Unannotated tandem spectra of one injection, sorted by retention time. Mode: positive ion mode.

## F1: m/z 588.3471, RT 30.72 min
152.0081 100
219.1764 100
241.1584 17
370.1774 95
588.3468 61

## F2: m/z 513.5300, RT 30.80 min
256.1975 63
257.2036 100
258.1857 61
496.4773 6
505.0869 27

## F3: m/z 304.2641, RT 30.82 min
151.0937 17
168.0985 15
198.1614 10
206.1814 15
216.2589 10
223.2654 12
228.1201 11
241.2033 8
258.2972 43
260.2154 12
262.2287 24
263.1076 27
268.3220 40
269.2428 11
277.2440 6
286.2422 100
287.3243 50
296.3344 8

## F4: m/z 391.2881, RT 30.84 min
113.0813 30
148.9759 59
167.0197 21
195.1248 6
251.1023 7
261.1035 19
279.0801 100
373.1982 9
374.1881 10

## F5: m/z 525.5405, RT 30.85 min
141.0710 4
227.0495 4
239.0490 31
283.1114 4
337.0268 16
393.0893 5
413.0583 10
469.1223 100
470.1251 15

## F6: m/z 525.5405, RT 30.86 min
469.1280 100
470.1328 21
507.5305 6
508.4768 9

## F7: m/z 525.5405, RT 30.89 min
469.1474 100
470.1606 25
507.4176 8
508.4242 10

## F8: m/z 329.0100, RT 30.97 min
98.9853 100
174.9940 26
176.9909 12
195.0381 11
253.0002 4
268.2662 6

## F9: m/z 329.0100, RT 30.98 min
175.0533 8
176.9298 7
250.9691 56
252.9684 100
268.2462 11
311.0370 8

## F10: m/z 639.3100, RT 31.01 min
147.1182 8
148.1221 4
331.1326 10
337.0265 20
338.0302 19
339.0320 16
393.0898 16
394.0934 32
395.0948 28
433.1595 5
470.1248 5
471.1282 10
525.1840 5
526.1882 31
527.1906 60
582.2510 25
583.2542 100
639.3158 6

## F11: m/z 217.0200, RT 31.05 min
83.1199 9
105.0855 10
115.0533 11
119.0917 25
121.0300 7
129.0343 17
132.9907 33
137.9407 10
144.9381 13
147.0548 41
155.0540 47
157.9952 7
171.1904 39
173.0400 100
176.0305 13
185.2286 28
189.1415 42
199.0711 62

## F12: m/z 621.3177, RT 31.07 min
147.1184 3
159.0822 3
193.0432 2
213.1661 3
215.1455 9
223.0543 10
241.1975 2
243.1767 3
271.2086 18
279.1175 16
295.1132 2
335.1808 13
377.0948 2
433.1587 22
453.1277 10
509.1905 26
565.2549 5
621.3168 100

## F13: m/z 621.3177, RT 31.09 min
215.1373 4
241.1382 8
271.1822 16
279.0663 6
335.1688 21
433.1819 17
453.1816 5
509.2044 48
565.2574 100
565.9487 4

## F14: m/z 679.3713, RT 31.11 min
357.3541 17
401.2651 9
491.4907 23
561.3809 14
567.5242 11
575.6185 9
594.1296 36
619.0410 15
621.2233 55
623.2810 12
634.2953 14
636.4439 17
646.4952 9
648.5815 13
661.1577 42
661.8284 16
662.5784 78
679.3715 100

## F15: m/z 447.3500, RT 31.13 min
128.9973 4
141.1476 64
149.0865 9
275.2154 4
285.1261 6
288.1891 9
289.2043 78
307.1927 54
314.2591 6
319.3338 5
334.3508 5
362.0365 6
392.2720 6
417.6505 10
429.4834 34
430.3047 20
431.1996 100
439.0504 8

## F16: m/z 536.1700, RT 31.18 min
149.0465 41
167.0570 17
221.0865 7
223.0664 7
239.0958 6
281.0540 44
299.0648 100
341.0217 5
344.9792 11
359.0318 13
415.0413 56
503.1148 7

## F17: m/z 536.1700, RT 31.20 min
255.2617 4
281.0267 25
503.1359 41
517.5483 5
519.1104 100
527.2220 8

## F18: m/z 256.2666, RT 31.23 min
125.0018 27
130.1310 69
171.1347 100
180.9357 34
209.9196 57
219.2398 61
224.2342 56
238.2154 92

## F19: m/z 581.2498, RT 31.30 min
147.1186 5
239.0496 5
295.1129 3
337.0275 22
393.0911 38
469.1233 14
525.1860 74
581.2496 100

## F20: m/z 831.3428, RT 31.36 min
195.0266 100
331.1707 9
533.3312 18
551.4789 10
552.4767 11
573.6415 8
574.5826 26
581.3456 9
588.9915 11
602.9335 13
618.4347 9
659.2720 15
746.7771 11
771.2454 13
797.2507 12
811.3322 10
813.1620 23
813.8243 34

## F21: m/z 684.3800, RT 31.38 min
355.1237 7
429.1665 23
569.5804 15
638.3542 9
639.3929 100
667.5781 9

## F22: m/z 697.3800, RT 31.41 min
310.3390 5
421.2733 3
576.8502 3
599.3669 4
637.3572 100
638.5500 6
648.5604 5
659.3264 8
661.5755 3
678.8699 4
679.5643 13
680.5499 15

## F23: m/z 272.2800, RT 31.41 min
98.0661 9
98.9766 23
100.8892 10
158.1558 60
159.1590 100
160.1532 29
160.1630 28
193.0208 10
219.8836 9
239.8279 10
244.7843 10

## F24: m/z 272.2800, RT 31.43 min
159.1370 100
160.1331 99
254.2616 7
255.1752 5

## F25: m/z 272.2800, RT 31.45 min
159.1047 100
160.1015 98
160.8661 4
254.1635 7
255.2708 8

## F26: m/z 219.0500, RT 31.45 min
95.0502 23
105.0459 27
141.0019 100
219.0497 76

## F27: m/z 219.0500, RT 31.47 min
120.0015 5
121.1502 9
135.1608 24
141.0221 100
147.1648 6
162.0970 4
163.0877 20
173.0817 16
191.1891 9
201.1250 23

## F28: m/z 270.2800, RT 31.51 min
158.1289 100
238.2733 5
252.2122 22
253.2194 5

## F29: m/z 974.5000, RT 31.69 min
283.8351 32
338.1787 14
525.1652 8
637.4052 56
656.5679 100
660.1739 14
730.8311 11
822.9008 9
825.6251 57
826.4965 10
837.5472 6
852.4564 17
910.5930 10
956.4824 15

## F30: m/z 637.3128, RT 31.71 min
337.0271 6
393.0909 16
469.1231 3
525.1858 32
581.2497 100
637.3128 17

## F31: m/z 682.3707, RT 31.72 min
393.0908 3
525.1842 13
581.2488 100
637.3118 65

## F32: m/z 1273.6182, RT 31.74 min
525.2356 13
581.2390 35
637.3380 100
638.2390 4

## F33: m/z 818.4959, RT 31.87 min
231.2691 6
497.7738 7
519.5531 9
521.6370 35
547.6379 100
561.6996 11
573.5833 9
575.5853 18
624.4423 8
644.4258 8
659.5342 7
660.5217 18
757.8025 8
758.6211 26
759.9784 14
800.4012 8
801.6307 83
802.4639 10

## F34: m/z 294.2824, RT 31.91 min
109.1475 9
121.1390 17
139.1086 11
156.1498 11
161.1603 19
170.1721 8
175.2263 12
184.2330 14
193.1703 7
239.0898 34
249.0918 19
258.3021 10
259.3062 56
263.2643 22
265.3170 100
266.2825 19
276.3033 65
277.2782 79

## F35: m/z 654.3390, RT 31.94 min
90.9734 4
110.8692 3
180.1544 3
186.8438 4
264.2852 3
334.7705 4
393.0933 7
419.1245 4
428.0710 3
468.7587 4
469.1017 8
525.1887 19
526.1708 8
581.2492 100
637.3126 50

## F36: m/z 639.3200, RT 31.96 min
393.0905 4
394.0935 7
395.0952 6
526.1890 13
527.1914 23
582.2520 22
583.2548 100
639.3171 20

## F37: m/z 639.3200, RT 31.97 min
526.2490 3
527.2474 3
581.4177 10
582.3778 77
583.2580 100
583.9775 4

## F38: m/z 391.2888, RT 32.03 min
89.0943 3
149.0047 74
167.0558 20
195.1582 7
251.1529 12
257.2312 5
261.1014 16
279.1248 100
305.2187 4
373.3493 25
374.3993 5

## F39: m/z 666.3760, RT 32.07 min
223.0546 3
271.2080 6
279.1167 8
335.1803 10
433.1581 4
453.1263 6
509.1900 36
565.2510 15
621.3160 100

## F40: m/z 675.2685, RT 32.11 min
311.3199 11
384.2988 12
404.9157 19
542.4779 12
579.1794 11
580.0995 14
590.3689 15
601.4153 18
603.3223 13
612.4440 14
617.3223 13
619.2533 100
631.7578 12
640.4545 21
656.6591 28
657.4049 54
658.5602 28
666.5003 14

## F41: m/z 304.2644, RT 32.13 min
113.0561 9
153.0343 12
163.1102 15
185.0314 22
192.0457 27
203.1288 8
228.1024 18
234.2482 8
244.1953 18
259.2799 9
261.2375 10
262.2989 38
268.2974 24
277.1671 9
278.9071 8
286.1500 93
287.2166 100
288.1680 10

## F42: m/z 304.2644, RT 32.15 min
84.1002 9
169.1811 4
193.1118 26
215.0061 12
216.2762 23
217.0009 6
218.8803 9
244.1326 18
246.2414 9
248.1877 8
258.3058 13
259.2132 11
260.3148 18
262.1588 20
268.3300 41
276.2332 30
286.2346 100
287.2089 28

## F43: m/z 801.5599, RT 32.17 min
203.0898 19
219.1987 100
531.7045 6
545.6189 21
548.9357 8
559.7424 15
560.6575 5
571.4993 8
572.6241 5
573.8051 9
717.2943 7
741.9108 7
757.5507 10
758.3375 12
765.5391 7
766.1422 8
783.6570 19
784.5886 51

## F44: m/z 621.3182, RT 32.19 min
147.1183 3
159.0820 3
193.0431 2
213.1659 3
215.1452 9
223.0541 9
241.1974 2
243.1767 3
271.2084 19
279.1172 17
295.1125 2
335.1804 14
377.0955 3
433.1583 22
453.1274 11
509.1901 29
565.2538 5
621.3163 100

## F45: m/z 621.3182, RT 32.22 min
215.1500 5
241.1784 8
271.2344 13
279.0984 5
335.2103 19
433.1703 14
453.2234 5
509.2229 44
565.2889 100

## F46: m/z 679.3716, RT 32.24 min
358.4063 17
423.2319 66
435.3411 16
477.2520 22
505.4200 44
517.5955 21
533.5431 44
577.6393 17
603.4597 30
619.6172 28
620.2607 23
659.0494 16
660.9699 26
661.7767 23
662.5559 100
663.2608 31
669.0118 24
670.0850 26

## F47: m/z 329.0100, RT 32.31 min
98.9853 100
174.9939 25
176.9909 13
195.0380 8
253.0001 5
268.2658 5

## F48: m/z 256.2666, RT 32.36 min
88.1172 39
109.1076 19
124.0340 5
130.1245 7
137.0456 6
144.1736 5
172.2102 6
180.1126 30
185.8352 8
196.8983 11
209.1981 7
210.1758 25
213.1115 6
220.2079 5
223.2855 5
237.1733 6
238.3010 100
239.2317 33

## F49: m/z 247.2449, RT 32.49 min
81.1157 18
95.0370 23
107.1311 8
109.1385 17
111.1531 4
121.0497 46
135.0899 94
137.0944 18
149.0888 100
151.1233 27
163.0932 75
165.1030 25
177.1344 57
191.1561 50
205.2118 16
219.2495 8
229.1496 7

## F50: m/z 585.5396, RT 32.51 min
220.2015 11
304.2038 13
333.2450 10
383.3971 11
407.7502 13
455.2216 15
456.3928 13
478.8371 26
500.2271 11
508.5122 13
514.1266 9
526.3871 18
529.2455 29
550.2484 9
558.8321 15
567.3634 89
568.4533 100
577.0473 11

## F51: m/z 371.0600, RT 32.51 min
116.9691 13
195.0380 100
268.9523 7
310.9996 10
329.0103 13
353.0471 4
371.0579 7

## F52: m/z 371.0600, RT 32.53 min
129.0350 6
147.0609 6
195.0858 20
241.2140 4
259.1495 21
268.9491 3
295.0551 12
311.0980 8
329.0213 100
353.0389 27
355.0764 82

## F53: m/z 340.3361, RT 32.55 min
121.0148 32
151.1511 34
172.9663 26
197.1640 51
200.0520 39
248.3039 29
256.1214 37
265.1715 58
266.2376 100
270.1444 47
280.1205 48
281.0900 50
284.2893 34
295.2761 48
296.1353 33
298.3394 53
305.2203 43
324.3221 35

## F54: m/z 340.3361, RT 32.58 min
156.1901 6
177.0406 15
186.0381 9
200.0059 5
209.1395 7
241.8071 21
248.2569 7
266.2561 22
278.2935 5
283.3340 7
284.1694 8
294.3373 7
295.2156 5
296.2366 7
304.2063 8
320.3007 13
322.2609 100
323.2375 27

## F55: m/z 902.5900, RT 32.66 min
603.6271 100
606.1174 8
621.5702 24
631.7048 8
674.3607 4
736.4832 6
757.0494 4
770.6121 3
817.5197 7
840.4967 5
858.3995 5
860.0294 6
862.8031 6
880.4814 10
882.4767 5
884.0938 3
884.8346 3
885.7915 21

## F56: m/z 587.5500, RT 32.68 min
323.1892 12
332.1032 15
370.0551 19
399.3795 20
439.2345 14
461.1985 12
475.4605 15
489.4563 25
502.1929 38
526.4907 13
529.4843 15
541.5624 16
543.3407 17
544.3803 21
546.7231 15
552.8498 14
569.6772 100
570.4633 27

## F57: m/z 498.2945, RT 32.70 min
216.9713 100
255.2742 7
304.2932 12
329.2306 3
360.7379 4
413.9550 3
426.7492 5
435.3125 4
438.3635 13
442.3961 3
443.2712 6
455.7836 3
466.1026 6
478.3784 10
480.3898 49
481.5041 52
484.8557 3
489.9311 9

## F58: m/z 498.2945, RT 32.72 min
217.0027 100
217.8259 5
304.2694 11
313.2255 6
320.3719 4
325.1557 3
352.8936 4
438.3513 5
443.3640 7
453.3774 3
462.3700 4
478.3926 4
480.2850 32
481.4696 28

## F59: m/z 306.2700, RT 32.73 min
116.9273 4
267.9980 5
306.2682 100

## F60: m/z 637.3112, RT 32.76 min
337.0271 5
393.0905 15
525.1855 31
581.2493 100
637.3123 17

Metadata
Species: Mus musculus
MS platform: LTQ Orbitrap Velos
Preparation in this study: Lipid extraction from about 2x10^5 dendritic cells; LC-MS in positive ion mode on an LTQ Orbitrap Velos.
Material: dendritic cells
Time: 8 h
Method: lipidomics, positive mode, LTQ Orbitrap Velos
Treatment: West Nile virus wild type (WNV-NY)
Title: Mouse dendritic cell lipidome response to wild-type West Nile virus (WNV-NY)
